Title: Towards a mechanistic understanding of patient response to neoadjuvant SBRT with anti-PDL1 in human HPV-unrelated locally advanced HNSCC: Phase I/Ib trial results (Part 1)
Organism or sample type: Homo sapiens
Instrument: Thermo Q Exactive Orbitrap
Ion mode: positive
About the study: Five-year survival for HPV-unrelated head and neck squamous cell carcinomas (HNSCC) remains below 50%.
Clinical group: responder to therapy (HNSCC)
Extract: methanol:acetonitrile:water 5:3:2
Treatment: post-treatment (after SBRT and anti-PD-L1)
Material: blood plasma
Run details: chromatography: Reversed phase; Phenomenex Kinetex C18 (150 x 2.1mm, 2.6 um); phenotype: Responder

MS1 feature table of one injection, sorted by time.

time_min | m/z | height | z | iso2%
2.93 | 245.114 | 6.0e3 | - | -
2.94 | 125.059 | 1.1e4 | - | -
2.94 | 123.043 | 1.0e4 | - | -
2.94 | 299.079 | 1.0e4 | - | -
2.94 | 157.080 | 9.1e3 | - | -
2.94 | 192.088 | 8.3e3 | - | -
2.94 | 115.039 | 8.2e3 | - | -
2.94 | 236.114 | 7.5e3 | - | -
2.95 | 537.148 | 1.2e4 | - | -
2.95 | 127.074 | 1.1e4 | - | -
2.95 | 130.098 | 1.1e4 | - | -
2.95 | 226.216 | 1.0e4 | - | -
2.95 | 169.072 | 1.0e4 | - | -
2.95 | 452.394 | 7.6e3 | - | -
2.95 | 170.096 | 1.1e4 | - | -
2.95 | 213.098 | 9.8e3 | - | -
2.96 | 771.570 | 7.8e3 | - | -
2.97 | 113.060 | 3.1e4 | - | -
2.97 | 86.037 | 1.6e4 | - | -
2.97 | 115.050 | 1.6e5 | 1 | -
2.97 | 92.035 | 3.7e4 | - | -
2.97 | 73.077 | 1.2e4 | - | -
2.97 | 89.507 | 1.0e4 | - | -
2.97 | 100.087 | 9.9e3 | - | -
2.97 | 811.667 | 8.9e3 | - | -
2.97 | 81.054 | 8.1e3 | - | -
2.97 | 181.145 | 8.1e3 | - | -
2.97 | 72.058 | 7.3e3 | - | -
2.99 | 196.119 | 1.1e4 | - | -
2.99 | 170.081 | 9.6e3 | - | -
2.99 | 176.101 | 8.7e3 | - | -
2.99 | 178.097 | 8.3e3 | - | -
2.99 | 114.079 | 8.2e3 | - | -
2.99 | 540.446 | 2.0e4 | - | -
2.99 | 226.180 | 1.5e4 | - | -
2.99 | 70.030 | 1.1e4 | - | -
2.99 | 209.153 | 9.1e3 | - | -
2.99 | 90.092 | 8.5e3 | - | -
2.99 | 94.041 | 8.4e3 | - | -
2.99 | 180.113 | 7.1e3 | - | -
3.01 | 496.420 | 1.3e4 | - | -
3.02 | 228.232 | 1.3e4 | - | -
3.02 | 161.078 | 1.1e4 | - | -
3.02 | 147.079 | 1.1e4 | - | -
3.02 | 151.069 | 1.0e4 | - | -
3.02 | 780.550 | 2.2e5 | 1 | -
3.02 | 804.550 | 1.1e5 | 1 | -
3.02 | 369.351 | 6.7e4 | - | -
3.02 | 796.580 | 4.2e4 | - | -
3.02 | 770.566 | 3.5e4 | - | -
3.02 | 169.145 | 1.5e4 | - | -
3.02 | 557.094 | 1.4e4 | - | -
3.02 | 213.142 | 1.2e4 | - | -
3.02 | 127.070 | 9.3e3 | - | -
3.02 | 146.060 | 9.3e3 | - | -
3.03 | 113.060 | 3.4e4 | - | -
3.03 | 271.226 | 1.4e4 | - | -
3.03 | 248.059 | 1.3e4 | - | -
3.03 | 186.131 | 1.2e4 | - | -
3.03 | 142.110 | 1.1e4 | - | -
3.03 | 236.114 | 8.4e3 | - | -
3.03 | 100.053 | 7.1e3 | - | -
3.03 | 138.055 | 1.7e4 | - | -
3.03 | 76.059 | 1.2e4 | - | -
3.03 | 374.098 | 1.2e4 | - | -
3.03 | 180.124 | 1.2e4 | - | -
3.03 | 157.080 | 1.1e4 | - | -
3.03 | 127.106 | 1.1e4 | - | -
3.03 | 224.067 | 1.1e4 | - | -
3.03 | 142.134 | 1.0e4 | - | -
3.03 | 127.074 | 1.0e4 | - | -
3.03 | 142.050 | 9.8e3 | - | -
3.03 | 281.247 | 9.7e3 | - | -
3.03 | 113.091 | 9.6e3 | - | -
3.03 | 110.080 | 8.7e3 | - | -
3.03 | 150.085 | 8.2e3 | - | -
3.04 | 123.055 | 1.8e5 | - | -
3.04 | 83.486 | 2.6e4 | - | -
3.04 | 82.638 | 2.5e4 | - | -
3.04 | 219.107 | 1.6e4 | - | -
3.04 | 269.211 | 1.3e4 | - | -
3.04 | 141.015 | 1.3e4 | - | -
3.04 | 595.135 | 1.1e4 | - | -
3.04 | 465.128 | 9.4e3 | - | -
3.04 | 114.030 | 9.0e3 | - | -
3.04 | 106.053 | 8.0e3 | - | -
3.05 | 781.554 | 7.3e4 | - | -
3.05 | 536.165 | 5.9e4 | 1 | 24
3.05 | 283.263 | 3.1e4 | - | -
3.05 | 83.041 | 1.3e4 | - | -
3.05 | 139.123 | 8.9e3 | - | -
3.05 | 85.053 | 8.3e3 | - | -
3.05 | 298.082 | 1.2e4 | - | -
3.05 | 281.051 | 9.3e3 | - | -
3.05 | 250.093 | 8.1e3 | - | -
3.06 | 228.196 | 2.3e4 | - | -
3.06 | 112.896 | 1.1e4 | - | -
3.07 | 244.190 | 1.7e4 | - | -
3.07 | 129.102 | 9.2e3 | - | -
3.09 | 89.035 | 1.1e4 | - | -
3.09 | 130.097 | 9.9e3 | - | -
3.10 | 126.066 | 1.1e5 | - | -
3.10 | 123.079 | 4.9e4 | - | -
3.10 | 113.060 | 3.7e4 | - | -
3.10 | 159.113 | 1.9e4 | - | -
3.10 | 83.082 | 1.9e4 | - | -
3.10 | 668.176 | 1.9e4 | - | -
3.10 | 239.133 | 1.7e4 | - | -
3.10 | 161.078 | 1.5e4 | - | -
3.10 | 142.050 | 1.2e4 | - | -
3.10 | 243.099 | 1.0e4 | - | -
3.10 | 99.069 | 1.0e4 | - | -
3.10 | 464.130 | 1.6e4 | - | -
3.10 | 178.097 | 1.2e4 | - | -
3.10 | 124.059 | 1.0e4 | - | -
3.10 | 121.051 | 9.0e3 | - | -
3.11 | 146.081 | 1.6e4 | - | -
3.11 | 322.077 | 1.4e4 | - | -
3.11 | 299.079 | 1.3e4 | - | -
3.11 | 115.076 | 1.3e4 | - | -
3.11 | 116.054 | 1.2e4 | - | -
3.11 | 229.119 | 1.1e4 | - | -
3.11 | 137.107 | 1.1e4 | - | -
3.11 | 170.081 | 8.9e3 | - | -
3.12 | 121.040 | 1.1e4 | - | -
3.13 | 197.067 | 1.6e4 | - | -
3.13 | 100.087 | 1.3e4 | - | -
3.13 | 178.072 | 1.0e4 | - | -
3.13 | 157.080 | 9.8e3 | - | -
3.13 | 786.599 | 3.1e5 | 1 | 19
3.13 | 105.043 | 1.9e5 | - | -
3.13 | 628.194 | 1.0e5 | 1 | 36
3.13 | 806.567 | 9.2e4 | 1 | -
3.13 | 774.599 | 7.8e4 | 1 | -
3.13 | 734.568 | 7.6e4 | - | -
3.13 | 809.585 | 6.9e4 | 1 | -
3.13 | 369.351 | 4.8e4 | - | -
3.13 | 748.584 | 4.2e4 | - | -
3.13 | 496.339 | 3.5e4 | - | -
3.13 | 520.339 | 3.2e4 | - | -
3.13 | 838.507 | 1.9e4 | - | -
3.13 | 611.167 | 1.8e4 | - | -
3.13 | 770.565 | 1.7e4 | - | -
3.13 | 281.165 | 1.5e4 | - | -
3.13 | 241.074 | 1.5e4 | - | -
3.13 | 834.597 | 1.4e4 | - | -
3.13 | 111.021 | 1.4e4 | - | -
3.13 | 828.548 | 1.4e4 | - | -
3.14 | 703.574 | 7.7e4 | - | -
3.14 | 804.550 | 5.5e4 | - | -
3.14 | 366.373 | 4.0e4 | - | -
3.14 | 785.587 | 3.6e4 | - | -
3.14 | 595.155 | 1.6e4 | - | -
3.14 | 264.090 | 1.4e4 | - | -
3.14 | 202.072 | 1.3e4 | - | -
3.14 | 172.956 | 1.2e4 | - | -
3.14 | 228.232 | 9.7e3 | - | -
3.14 | 152.101 | 9.3e3 | - | -
3.15 | 160.080 | 1.2e4 | - | -
3.15 | 85.068 | 1.9e4 | - | -
3.15 | 203.092 | 1.3e4 | - | -
3.16 | 119.082 | 1.3e4 | - | -
3.16 | 240.232 | 1.2e4 | - | -
3.16 | 216.124 | 1.2e4 | - | -
3.16 | 206.067 | 9.4e3 | - | -
3.17 | 72.058 | 1.1e4 | - | -
3.17 | 250.093 | 8.6e3 | - | -
3.19 | 99.044 | 1.6e4 | - | -
3.19 | 245.114 | 9.0e3 | - | -
3.20 | 178.097 | 1.4e4 | - | -
3.20 | 213.983 | 1.2e4 | - | -
3.20 | 133.076 | 1.2e4 | - | -
3.20 | 110.080 | 1.1e4 | - | -
3.20 | 178.080 | 1.1e4 | - | -
3.20 | 97.059 | 1.1e4 | - | -
3.20 | 155.056 | 1.0e4 | - | -
3.20 | 86.044 | 9.5e4 | - | -
3.21 | 113.060 | 3.7e4 | - | -
3.22 | 186.131 | 1.1e4 | - | -
3.22 | 256.263 | 1.8e4 | - | -
3.22 | 257.114 | 1.3e4 | - | -
3.22 | 107.048 | 1.1e4 | - | -
3.23 | 430.380 | 7.2e4 | - | -
3.23 | 83.040 | 2.7e4 | - | -
3.23 | 522.355 | 1.7e4 | - | -
3.23 | 234.098 | 1.3e4 | - | -
3.24 | 115.095 | 1.1e4 | - | -
3.24 | 73.066 | 1.1e4 | - | -
3.24 | 201.101 | 9.8e3 | - | -
3.24 | 85.048 | 2.0e4 | - | -
3.24 | 89.035 | 1.5e4 | - | -
3.24 | 164.118 | 1.4e4 | - | -
3.24 | 88.096 | 1.3e4 | - | -
3.24 | 196.119 | 1.1e4 | - | -
3.24 | 85.053 | 1.1e4 | - | -
3.24 | 90.092 | 1.0e4 | - | -
3.25 | 86.037 | 2.9e4 | - | -
3.25 | 71.025 | 1.6e4 | - | -
3.25 | 108.064 | 1.6e4 | - | -
3.25 | 230.103 | 1.3e4 | - | -
